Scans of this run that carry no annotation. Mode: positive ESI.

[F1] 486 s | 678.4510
• 87.0424 535
• 89.0599 902
• 99.0791 573
• 101.0620 612
• 102.0668 612
• 117.0890 550
• 124.0802 925
• 133.0878 2644
• 144.0742 848
• 146.0989 833
• 149.0854 604
• 166.0947 612
• 168.1068 566
• 172.0908 673
• 173.1125 803
• 175.1115 535
• 177.1175 986
• 178.1199 1254
• 186.1134 627
• 188.1039 1154
• 191.1207 665
• 199.1258 879
• 210.1183 986
• 222.1471 787
• 247.1178 535
• 350.1827 543
• 371.2546 711
• 454.3541 535
• 481.2646 550
• 668.3354 528
• 674.7600 1017
• 675.0943 1659
• 675.4367 1300
• 675.7532 535
• 676.4637 619
• 678.4504 9999

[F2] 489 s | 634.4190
• 89.0585 502
• 101.0564 450
• 102.0650 835
• 103.0762 535
• 104.0774 489
• 115.0744 881
• 117.0522 541
• 117.0944 535
• 121.0667 470
• 124.0776 444
• 132.9913 463
• 133.0848 1826
• 144.0755 691
• 147.0985 541
• 153.0956 568
• 155.0972 535
• 161.1151 711
• 166.0887 796
• 172.0905 620
• 177.1104 874
• 193.1035 476
• 205.0878 463
• 205.1561 476
• 210.1112 535
• 223.1263 476
• 347.1832 476
• 351.1935 483
• 351.2345 587
• 377.2100 535
• 479.2542 568
• 631.0552 887
• 631.3836 679
• 631.7425 483
• 631.9036 489
• 632.3139 685
• 634.4159 9999

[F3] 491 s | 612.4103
• 73.0283 198
• 80.0542 174
• 89.0571 217
• 102.0690 453
• 115.0742 212
• 117.0908 630
• 131.0707 186
• 133.0846 687
• 155.0999 189
• 168.1117 289
• 175.1319 301
• 177.1092 516
• 188.1035 196
• 190.1229 267
• 210.1109 179
• 215.1436 205
• 219.1691 174
• 222.1342 174
• 233.1691 380
• 283.1586 181
• 291.2143 265
• 313.1989 210
• 331.2080 227
• 349.1831 189
• 371.2373 310
• 409.2578 177
• 429.2732 251
• 487.3117 200
• 612.4078 9999

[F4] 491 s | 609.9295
• 87.0472 4636
• 102.0676 6640
• 103.0745 3103
• 107.9679 2846
• 115.0731 4050
• 117.0892 9999
• 124.0807 4233
• 131.0685 7919
• 133.0837 8393
• 146.0936 5253
• 175.1310 8505
• 177.1602 3320
• 190.1180 3686
• 210.1146 7006
• 233.1748 5000
• 235.1806 2846
• 291.2099 2920
• 313.2048 3430
• 331.2078 2883
• 371.2395 3466
• 389.2462 3176
• 403.2203 2956
• 429.2768 5292
• 447.2907 4123
• 564.3752 2883
• 574.9603 2773
• 607.3786 3466

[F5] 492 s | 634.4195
• 89.0578 665
• 102.0664 727
• 103.0415 425
• 103.0778 677
• 114.9089 394
• 124.0796 1115
• 133.0858 1238
• 137.0269 407
• 144.0750 616
• 151.0667 388
• 168.1084 444
• 175.1389 468
• 187.1108 394
• 188.1026 702
• 193.1035 431
• 195.0990 659
• 206.0728 400
• 219.1555 820
• 239.1517 394
• 255.1591 629
• 274.9290 413
• 299.1790 518
• 305.1520 462
• 332.2084 413
• 349.1843 745
• 479.2559 493
• 631.0678 1059
• 631.1761 456
• 631.3975 844
• 631.7296 820
• 632.0654 425
• 632.3179 425
• 634.4192 9999

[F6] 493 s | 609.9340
• 89.0578 3864
• 102.0666 3130
• 117.0902 8627
• 131.0678 3547
• 133.0855 9999
• 144.0756 3322
• 166.0918 3833
• 167.0993 3003
• 175.0930 3066
• 175.1337 8656
• 177.1121 4248
• 186.1228 4377
• 187.8641 2715
• 233.1736 3354
• 255.1590 4089
• 267.1783 2651
• 273.1666 2844
• 313.2021 3130
• 323.1794 2746
• 331.2072 5429
• 389.2489 3354
• 447.2918 3481
• 505.3378 3003
• 605.1321 2683

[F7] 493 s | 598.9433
• 56.9377 2014
• 89.0601 3286
• 102.0669 3142
• 115.0755 3286
• 117.0908 9999
• 124.0812 2805
• 133.0864 6235
• 139.0778 1678
• 144.0772 2182
• 157.1275 3310
• 175.1325 6835
• 177.1127 5444
• 181.7906 1822
• 233.1767 4819
• 237.1441 1703
• 255.1604 3838
• 291.2190 1750
• 295.0803 1703
• 313.1988 5873
• 331.2065 2206
• 371.2377 2566
• 389.2503 3574
• 429.2801 4987
• 447.2967 3884
• 521.3071 1726
• 545.3649 1703
• 563.3770 1942
• 565.3754 1991
• 582.8820 2206

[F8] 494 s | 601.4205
• 80.0563 1455
• 89.0602 2318
• 102.0695 3105
• 115.0750 2939
• 117.0926 9999
• 124.0799 2060
• 133.0872 3803
• 144.0746 2759
• 146.0937 3757
• 175.0968 1576
• 175.1335 2348
• 177.1141 3195
• 188.1043 2575
• 190.1177 1878
• 198.1267 1864
• 199.1181 1363
• 221.1400 1470
• 233.1732 2318
• 255.1588 1954
• 271.1993 1333
• 305.1557 2273
• 313.1976 3213
• 331.2067 1651
• 349.1815 1833
• 371.2331 1394
• 389.2511 5483
• 430.2818 1424
• 447.2979 2590
• 487.3163 2500
• 505.3346 1637
• 545.3649 1742
• 563.3785 1788

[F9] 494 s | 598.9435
• 87.0443 1880
• 100.0850 1770
• 102.0670 1577
• 109.0788 1304
• 115.0749 1427
• 117.0905 9999
• 124.0809 1618
• 133.0866 2634
• 144.0776 2785
• 155.1009 1317
• 157.1193 1357
• 175.1311 5004
• 176.1431 1399
• 177.1140 4829
• 188.1008 1304
• 198.1159 1728
• 199.1234 1330
• 210.1177 1385
• 217.1214 1317
• 221.1381 1728
• 232.1298 2113
• 233.1755 2771
• 255.1575 1482
• 291.2150 1289
• 313.1991 1797
• 331.2149 1509
• 337.2064 1207
• 371.2448 1248
• 389.2505 3112
• 437.2375 1207
• 487.3232 2593
• 503.3115 1180
• 564.3774 1304

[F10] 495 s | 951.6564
• 99.0811 137
• 133.0860 146
• 157.1248 236
• 165.0985 170
• 172.0949 134
• 182.1181 146
• 188.0987 132
• 210.1127 156
• 231.1118 118
• 233.7336 109
• 244.1607 116
• 254.1035 109
• 254.1549 111
• 265.0789 111
• 271.1600 130
• 274.2067 144
• 283.2013 116
• 327.2330 217
• 337.2894 123
• 364.9532 127
• 417.9560 127
• 418.1064 111
• 437.2820 123
• 554.8781 134
• 559.8300 111
• 604.8342 118
• 735.7015 113
• 867.8927 116
• 911.6268 111
• 935.1945 144
• 935.4316 111
• 947.7056 118
• 948.7133 120
• 949.4715 116
• 949.7167 123
• 951.6584 9999

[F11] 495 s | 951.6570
• 99.0872 99
• 101.0721 129
• 117.0899 124
• 127.0363 116
• 129.0837 97
• 133.0830 208
• 157.1240 294
• 164.0959 116
• 172.0979 99
• 175.1318 97
• 175.9626 137
• 176.1182 118
• 197.1211 97
• 199.1248 105
• 215.1630 137
• 233.0747 103
• 237.2179 111
• 249.1569 99
• 254.0968 92
• 267.1743 94
• 292.2276 124
• 311.1965 96
• 331.1653 94
• 387.9728 118
• 470.3598 101
• 515.0804 139
• 518.2031 99
• 539.4021 107
• 606.9636 94
• 637.2454 96
• 708.4354 94
• 723.6883 116
• 935.5237 96
• 943.9894 103
• 948.7152 238
• 951.6574 9999

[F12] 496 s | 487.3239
• 86.0326 459
• 87.0430 491
• 91.0516 393
• 96.0900 387
• 97.0670 439
• 99.0792 432
• 111.0806 400
• 112.0761 472
• 117.0964 393
• 139.0851 367
• 166.0706 393
• 172.0979 2156
• 173.0991 570
• 184.9518 393
• 185.1303 360
• 186.1137 413
• 194.0860 446
• 213.0599 367
• 223.0619 393
• 231.1180 393
• 254.0962 1166
• 267.1256 360
• 268.1176 373
• 307.1483 380
• 313.2094 367
• 326.0583 413
• 333.2235 406
• 340.0118 373
• 341.0538 373
• 371.2389 393
• 420.9084 367
• 466.8093 682
• 485.2801 406
• 485.3403 459
• 487.3245 9999

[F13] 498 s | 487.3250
• 87.0482 488
• 97.0750 366
• 103.0447 457
• 130.0865 348
• 141.0950 391
• 159.0019 330
• 164.9250 330
• 165.0195 464
• 167.0947 317
• 168.0856 317
• 172.0991 2013
• 173.0970 403
• 175.0410 659
• 186.1139 690
• 187.1107 543
• 194.0818 579
• 200.1346 427
• 202.9930 464
• 233.9866 330
• 243.1590 360
• 254.0967 1599
• 261.1612 372
• 265.1994 317
• 281.2882 311
• 298.2729 336
• 331.2056 708
• 353.2225 708
• 371.2419 579
• 374.9347 384
• 406.7258 311
• 425.3300 317
• 466.3084 525
• 467.2998 500
• 483.1667 360
• 487.3246 9999

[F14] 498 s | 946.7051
• 99.0819 2800
• 101.0623 800
• 115.0775 1113
• 117.0926 937
• 133.0879 775
• 156.9578 600
• 157.1219 9999
• 166.0888 600
• 175.1328 1150
• 176.0895 737
• 198.9176 812
• 215.1648 2462
• 225.0145 662
• 233.1753 1288
• 234.1904 625
• 247.0841 587
• 254.1005 625
• 256.8704 612
• 273.2053 1750
• 309.2220 637
• 331.2462 1388
• 347.2655 650
• 354.1012 750
• 393.1403 637
• 420.7786 625
• 425.2905 962
• 492.7628 662
• 528.7938 687
• 545.2693 787
• 564.1346 737
• 611.3123 787
• 621.4210 637
• 852.4372 687
• 887.2248 687
• 944.6815 750
• 946.7068 2612

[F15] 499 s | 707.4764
• 89.0621 917
• 102.0670 532
• 117.0909 579
• 133.0871 4265
• 134.0977 359
• 144.0763 926
• 146.0938 676
• 151.0869 325
• 166.0898 334
• 171.0980 473
• 173.1235 456
• 177.1139 964
• 186.1041 452
• 191.1283 815
• 192.1331 325
• 193.1144 334
• 221.1382 368
• 223.1400 427
• 233.1749 334
• 249.1624 456
• 254.1501 296
• 405.2392 380
• 561.3568 300
• 563.3839 300
• 593.3176 325
• 679.4586 317
• 704.4629 414
• 707.4738 9999

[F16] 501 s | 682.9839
• 89.0597 8261
• 102.0656 4565
• 103.0427 3623
• 115.0773 5019
• 117.0921 5922
• 124.0812 4265
• 133.0887 8754
• 144.0773 7699
• 146.0965 2793
• 147.1016 8490
• 168.1044 7699
• 172.1062 4453
• 177.1109 8114
• 187.0971 2717
• 199.1295 3320
• 201.1323 3659
• 205.1464 9999
• 212.7963 2641
• 221.1385 3283
• 233.1727 3886
• 254.1387 3056
• 285.1714 4641
• 419.2629 2905
• 459.2992 2868
• 463.2713 3435
• 679.4417 5961
• 679.7698 7924
• 680.1060 8300
• 680.4388 4604
• 680.7650 3735
• 680.9012 3774
• 681.3993 2717

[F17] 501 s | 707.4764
• 89.0639 574
• 101.0603 510
• 102.0694 531
• 109.0762 495
• 124.0828 868
• 133.0874 2634
• 144.0824 876
• 146.0924 933
• 147.1008 452
• 164.0993 589
• 172.0975 610
• 177.1112 797
• 179.0993 481
• 184.1005 474
• 191.1286 503
• 200.9022 503
• 210.1203 704
• 215.7853 459
• 250.1343 495
• 251.1781 517
• 279.7231 467
• 309.1976 897
• 311.1830 459
• 323.6899 474
• 344.1456 474
• 368.1745 725
• 391.6752 474
• 400.2602 538
• 425.2879 510
• 467.3170 517
• 496.3397 589
• 554.8657 459
• 680.4758 581
• 705.4544 517
• 705.5398 574
• 707.4755 9999

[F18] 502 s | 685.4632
• 102.0686 506
• 105.0727 286
• 117.0929 423
• 124.0801 526
• 133.0860 477
• 144.0769 331
• 146.0957 336
• 147.1028 1077
• 148.1017 381
• 172.1065 485
• 177.1111 423
• 177.1330 356
• 178.1149 265
• 179.1152 286
• 181.0709 319
• 184.0581 265
• 186.1120 307
• 188.1045 265
• 205.1410 443
• 210.7794 269
• 214.1148 282
• 233.1721 452
• 257.1187 323
• 365.2198 303
• 371.2324 398
• 513.3722 319
• 554.3922 456
• 633.4473 274
• 669.9619 274
• 670.4457 410
• 679.4418 323
• 683.1583 265
• 685.4595 9999

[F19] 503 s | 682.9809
• 89.0616 9999
• 102.0667 3186
• 113.0634 2375
• 124.0823 3916
• 133.0861 4987
• 146.0924 3994
• 147.1014 4777
• 164.0953 2193
• 168.1095 3420
• 172.1104 1671
• 188.1062 2820
• 199.1278 1905
• 201.1284 2088
• 205.1427 3447
• 206.1501 3447
• 212.7903 1618
• 221.1410 1671
• 227.1247 1671
• 232.7533 1958
• 233.1797 1671
• 260.1787 2167
• 293.9312 1723
• 373.2462 1618
• 507.3535 2063
• 562.1761 1697
• 592.3828 2193
• 650.4176 1827
• 665.6513 2010
• 679.4440 4047
• 679.5609 2088
• 679.7855 2636
• 680.1153 2350
• 680.4410 2036
• 680.7765 2558
• 680.9109 3393
• 681.4503 1671

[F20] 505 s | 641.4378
• 80.0545 250
• 89.0616 224
• 102.0683 651
• 103.0759 486
• 109.0843 224
• 115.0728 247
• 117.0913 721
• 124.0810 628
• 133.0865 522
• 144.0775 345
• 146.0919 474
• 166.0931 486
• 168.1094 412
• 175.1309 257
• 177.1142 427
• 186.1187 252
• 188.1051 682
• 190.1279 394
• 207.7895 245
• 210.1144 306
• 221.1381 396
• 232.1296 316
• 233.1727 232
• 255.1614 268
• 268.1207 247
• 294.1933 224
• 331.1687 234
• 331.2205 281
• 377.2433 237
• 545.3766 237
• 561.3475 268
• 612.9086 252
• 641.4329 9999

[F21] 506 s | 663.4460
• 80.0563 400
• 87.0462 487
• 89.0589 591
• 103.0755 787
• 115.0784 343
• 117.0922 448
• 133.0890 760
• 147.1020 452
• 161.1214 343
• 166.0870 748
• 168.1070 430
• 179.1085 356
• 188.1031 569
• 190.1139 339
• 202.1209 326
• 207.7878 547
• 210.1144 421
• 219.1588 343
• 254.1452 552
• 268.1207 421
• 313.1998 382
• 331.1677 391
• 351.7435 317
• 403.7192 330
• 495.2732 395
• 525.3312 326
• 601.4019 322
• 612.4157 317
• 663.4470 9999

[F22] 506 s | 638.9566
• 80.0545 2221
• 102.0679 3139
• 103.0750 3745
• 117.0923 9999
• 124.0777 3044
• 131.0654 2391
• 133.0872 5629
• 144.0773 4807
• 161.1139 2149
• 175.1325 4926
• 176.1370 2729
• 177.1105 2246
• 186.1243 2102
• 210.1140 2632
• 212.1321 2632
• 215.1495 3913
• 221.1378 2174
• 233.1741 8163
• 255.1533 2610
• 389.2496 3188
• 429.2823 2561
• 487.3238 2729
• 621.4222 2029
• 625.6245 2440
• 635.4047 4082
• 635.7401 5122
• 636.0756 5917
• 636.4082 3020

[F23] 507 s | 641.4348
• 89.0588 138
• 102.0684 266
• 115.0793 128
• 117.0917 431
• 124.0786 339
• 133.0866 254
• 144.0798 162
• 146.0917 242
• 166.0944 249
• 168.1059 162
• 175.1348 382
• 176.1418 156
• 177.1087 223
• 186.1227 159
• 187.1047 140
• 188.1012 151
• 221.1368 166
• 233.1767 225
• 254.1018 137
• 313.1964 111
• 331.2054 113
• 371.2466 181
• 389.2511 147
• 441.2715 119
• 447.2904 191
• 557.3348 140
• 563.3745 124
• 641.4337 9999

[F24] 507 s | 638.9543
• 103.0758 3423
• 115.0766 2849
• 117.0905 9999
• 124.0792 2110
• 131.0712 1865
• 133.0858 2397
• 135.0497 1905
• 140.0832 1865
• 144.0780 2336
• 146.0938 1987
• 166.0899 4057
• 175.1329 5512
• 177.1117 3054
• 210.1143 1782
• 233.1731 4240
• 255.1521 4016
• 291.2158 1844
• 313.1990 2622
• 331.2076 3278
• 332.2096 1968
• 371.2391 2951
• 380.7498 1865
• 389.2517 1844
• 429.2815 3811
• 447.2929 3054
• 487.3264 1926
• 545.3650 2008
• 635.4055 1987
• 635.7416 3545
• 635.8853 2254
• 636.0807 4365
• 636.4150 6435

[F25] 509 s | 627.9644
• 89.0605 2290
• 101.1000 1468
• 102.0686 2571
• 115.0443 1609
• 117.0914 9999
• 118.0923 1695
• 124.0808 1748
• 133.0867 3427
• 144.0803 2727
• 146.0931 1922
• 166.0924 4143
• 168.1030 1416
• 175.1318 4982
• 177.1116 4458
• 188.1067 1783
• 193.1095 1521
• 210.1176 2290
• 233.1763 5366
• 234.1855 1485
• 239.1293 2132
• 255.1566 1817
• 283.1762 1521
• 291.2159 2656
• 313.1965 2080
• 315.1932 1433
• 389.2485 2046
• 429.2747 2832
• 437.2416 1748
• 447.2831 1556
• 487.3289 1888
• 505.3338 2395
• 545.3591 1783
• 563.3779 2727
• 603.4039 1521
• 621.4249 2254
• 625.3936 1643

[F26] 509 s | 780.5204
• 102.0667 1222
• 108.0898 565
• 115.0786 756
• 117.0933 933
• 131.0745 447
• 133.0646 499
• 133.0852 2333
• 134.1055 480
• 144.0762 486
• 146.0941 1505
• 147.0725 460
• 151.0845 2739
• 177.1146 1367
• 186.1243 447
• 194.1221 473
• 208.1283 480
• 238.1557 499
• 239.1524 572
• 245.1403 473
• 274.1719 670
• 279.1827 604
• 301.1583 467
• 313.2016 821
• 313.2478 447
• 319.1718 519
• 326.8734 499
• 339.1944 480
• 342.2163 499
• 359.2199 572
• 505.3319 565
• 758.1418 480
• 764.3624 480
• 773.4368 630
• 777.4861 499
• 778.9907 519
• 780.5184 9999

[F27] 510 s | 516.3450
• 115.0766 567
• 148.9738 212
• 156.9450 259
• 156.9948 243
• 157.1239 286
• 158.0803 259
• 165.0932 232
• 172.0989 232
• 185.1086 212
• 192.1202 205
• 196.0867 232
• 215.2069 262
• 223.0232 212
• 237.0403 309
• 244.8541 251
• 255.1615 235
• 273.1785 301
• 321.0764 247
• 324.0900 274
• 325.1720 274
• 353.2217 282
• 354.2276 305
• 447.2981 405
• 487.3188 224
• 495.3161 702
• 495.8194 286
• 516.3442 9999

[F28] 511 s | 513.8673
• 80.9483 4787
• 89.0594 4787
• 123.1206 5844
• 133.0853 4296
• 144.0669 4858
• 157.1249 8378
• 158.1226 4365
• 167.0841 5283
• 172.0940 7392
• 185.0653 4787
• 186.1162 6689
• 207.7821 4365
• 255.1711 4365
• 269.1407 5424
• 282.2253 5068
• 353.2322 9364
• 371.2394 9999
• 389.2454 4648
• 468.2878 4436
• 470.3900 5493
• 495.8232 4296
• 505.3233 5068
• 511.3104 5986

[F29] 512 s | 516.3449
• 102.0720 203
• 115.0849 289
• 131.0723 212
• 133.1105 231
• 157.1257 335
• 164.9363 234
• 172.0999 191
• 175.0012 181
• 186.1106 197
• 251.0213 175
• 255.1508 267
• 256.2648 200
• 271.1308 203
• 301.1343 184
• 371.2418 261
• 429.2763 289
• 448.2850 224
• 479.0795 194
• 495.3105 221
• 495.3382 246
• 505.8091 203
• 513.6671 357
• 516.3447 9999

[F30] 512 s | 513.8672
• 99.0792 6059
• 101.0610 7880
• 115.0755 5759
• 126.0789 6973
• 126.1057 6664
• 133.0853 8788
• 134.0918 6769
• 156.0504 6361
• 168.1085 6868
• 177.1179 7071
• 205.0116 5657
• 246.3061 6466
• 268.1110 9295
• 281.1542 5657
• 286.0761 5657
• 298.1178 6059
• 307.1238 6466
• 313.2410 6565
• 331.2086 5759
• 341.3144 6262
• 411.2806 9999
• 420.2681 5759
• 427.2773 6164
• 429.2821 6973
• 456.2125 5960
• 470.3848 6262
• 495.3310 8078
• 495.8516 5858

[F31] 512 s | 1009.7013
• 99.0792 193
• 102.0720 181
• 115.0793 196
• 117.0962 129
• 143.0688 175
• 145.0901 152
• 157.0870 204
• 157.1217 560
• 158.1223 132
• 159.1119 144
• 159.1407 160
• 188.1029 162
• 194.0874 134
• 197.1126 155
• 210.1158 134
• 215.1576 193
• 221.1300 137
• 227.1784 139
• 233.1796 191
• 253.1963 132
• 254.1590 144
• 286.8265 142
• 297.2431 173
• 335.8963 126
• 363.2387 155
• 383.8172 134
• 408.9815 132
• 559.7739 147
• 621.4694 126
• 669.4261 152
• 989.7407 230
• 1002.2891 134
• 1005.7355 343
• 1007.1731 126
• 1007.6379 155
• 1009.7011 9999

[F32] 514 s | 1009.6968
• 87.0462 254
• 89.0630 311
• 115.0733 223
• 117.0942 315
• 123.9450 280
• 133.0838 477
• 144.0765 346
• 157.1245 302
• 158.1286 499
• 162.9138 333
• 176.9953 228
• 182.1773 258
• 188.1071 486
• 199.1164 215
• 210.1199 215
• 233.1793 245
• 254.1427 223
• 272.8687 219
• 301.1223 215
• 399.1862 263
• 465.7016 250
• 534.9784 236
• 569.0650 250
• 659.4738 232
• 678.8005 228
• 714.1139 241
• 724.3839 219
• 745.3489 215
• 869.9331 245
• 871.1943 228
• 913.6158 298
• 940.5109 245
• 1005.7511 245
• 1006.7438 228
• 1007.6979 377
• 1009.6987 9999

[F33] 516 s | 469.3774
• 96.0432 1145
• 104.9705 1377
• 119.0795 1055
• 132.0848 948
• 142.9415 1163
• 147.1208 1163
• 171.1432 930
• 172.0947 1860
• 172.8851 1091
• 173.0934 1216
• 174.1054 1360
• 177.1222 1199
• 181.1293 1377
• 184.0740 1163
• 184.9977 1145
• 190.9123 948
• 223.1539 966
• 226.1218 966
• 247.1742 1145
• 254.1086 1037
• 265.0854 1074
• 268.2021 1020
• 277.0320 1020
• 283.2115 966
• 287.1765 3720
• 288.1732 1269
• 299.3514 930
• 369.2273 984
• 389.1619 1020
• 399.3052 984
• 401.1467 1109
• 401.3007 2075
• 408.2339 1091
• 450.2360 930
• 466.5343 2201
• 469.3752 9999

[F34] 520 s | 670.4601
• 80.0585 179
• 89.0582 371
• 99.0824 184
• 115.0771 225
• 117.0913 940
• 133.0877 311
• 136.0843 190
• 146.0961 173
• 168.1095 254
• 175.1346 720
• 177.1146 316
• 186.1247 464
• 210.1145 181
• 233.1797 332
• 255.1566 198
• 313.2015 208
• 371.2421 165
• 389.2538 394
• 423.9503 157
• 469.9737 190
• 670.4583 9999

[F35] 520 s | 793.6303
• 87.0410 1396
• 89.0592 2088
• 102.0684 2890
• 109.0798 2171
• 117.0915 1853
• 123.0645 1051
• 124.0812 3278
• 133.0848 3886
• 136.0727 1231
• 144.0789 2668
• 146.0947 2822
• 150.0872 1535
• 168.1038 1950
• 169.1109 1756
• 175.1375 1106
• 177.1114 1065
• 190.1214 1701
• 191.0965 1645
• 220.1681 1660
• 221.1762 9999
• 222.1859 1258
• 227.1362 1023
• 237.8134 1286
• 249.1700 1784
• 250.1804 7372
• 251.1870 1286
• 266.1755 3554
• 273.1852 1065
• 294.1653 1092
• 362.3046 1313
• 371.2317 1396
• 380.2515 1272
• 406.2931 1272
• 447.2965 1092
• 448.2960 1023
• 565.3361 1065

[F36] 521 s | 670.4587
• 117.0920 583
• 124.0828 241
• 133.0874 144
• 146.0955 291
• 159.1416 146
• 166.0887 204
• 168.1093 139
• 170.1043 117
• 172.0948 142
• 175.1338 475
• 177.1133 129
• 186.1248 138
• 191.7686 155
• 233.1765 251
• 255.1580 111
• 291.2173 175
• 313.2000 181
• 331.2122 255
• 389.2512 341
• 447.2935 112
• 505.3424 132
• 563.3748 113
• 621.4108 161
• 651.5248 144
• 667.4004 134
• 670.4585 9999

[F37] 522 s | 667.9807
• 103.0783 1993
• 105.0711 1294
• 117.0918 9999
• 124.0858 2221
• 133.0869 1644
• 144.0801 2282
• 146.0960 1324
• 157.1052 1416
• 171.0999 1339
• 175.1349 7807
• 176.1385 2634
• 177.1213 1903
• 186.1263 2252
• 190.1206 1734
• 210.1153 1765
• 221.1370 2009
• 233.1778 4946
• 255.1584 2556
• 273.1689 1355
• 291.2208 2374
• 313.2007 1553
• 389.2575 1750
• 429.3139 1248
• 487.3259 2268
• 591.8770 1355
• 603.4091 1400
• 604.4123 1294
• 641.4360 1385
• 660.1102 1263

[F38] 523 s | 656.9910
• 99.0827 1838
• 102.0657 1471
• 108.0904 1654
• 115.0790 2739
• 117.0928 9999
• 124.0818 2224
• 131.0912 1416
• 143.0733 1416
• 144.0797 1268
• 146.0971 1526
• 151.0934 1305
• 168.1076 2114
• 172.1158 1526
• 175.1343 4687
• 183.1079 1286
• 186.1257 1360
• 193.1198 1617
• 199.1258 1617
• 216.1220 1378
• 233.1754 2114
• 255.1571 2776
• 291.2176 2279
• 313.2007 4541
• 371.2441 4172
• 408.9757 1507
• 429.2881 2905
• 430.2950 1323
• 496.3313 1820
• 545.3634 1911
• 563.3776 1654
• 603.4025 1471
• 619.4175 1544
• 621.4380 1471
• 654.7637 2463
• 655.0975 2666
• 655.4360 2739

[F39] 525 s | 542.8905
• 99.0827 2070
• 115.0783 9999
• 117.0939 5571
• 157.1237 6303
• 158.1237 3344
• 159.9840 2070
• 168.1113 2389
• 180.1123 2802
• 186.1116 2961
• 256.0781 2292
• 297.1587 2007
• 313.1977 2102
• 353.2313 2866
• 371.2400 2165
• 411.2703 2357
• 427.2581 1975
• 429.2858 3376
• 470.3142 2644
• 478.2769 2644
• 510.3223 2229
• 524.3533 2961
• 527.3604 2165
• 538.4027 2580

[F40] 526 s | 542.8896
• 79.0564 4821
• 99.0775 4047
• 102.0639 4523
• 115.0781 6489
• 124.0803 5771
• 138.0323 4523
• 157.1243 9999
• 158.1282 5239
• 177.1174 4167
• 215.1670 6191
• 250.1817 5356
• 261.0490 4465
• 295.1927 6191
• 371.2468 9106
• 429.2787 9164
• 487.3247 6664
• 504.3852 4226
• 505.3436 4167
• 524.3468 5712
• 524.7513 5000
• 524.8406 6191
• 526.3648 4523

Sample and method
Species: Zea mays
Mass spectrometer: maXis
Preparation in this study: Rhizosphere extracted with 80% methanol; maXis QTOF, C18 column, positive mode, 5 µL injection.
Treatment: LB only (control)
Extract: 80% methanol
Material: maize rhizosphere
Method: C18 column, positive mode, maXis
Study: 2015 10 05 BacilliInteractions
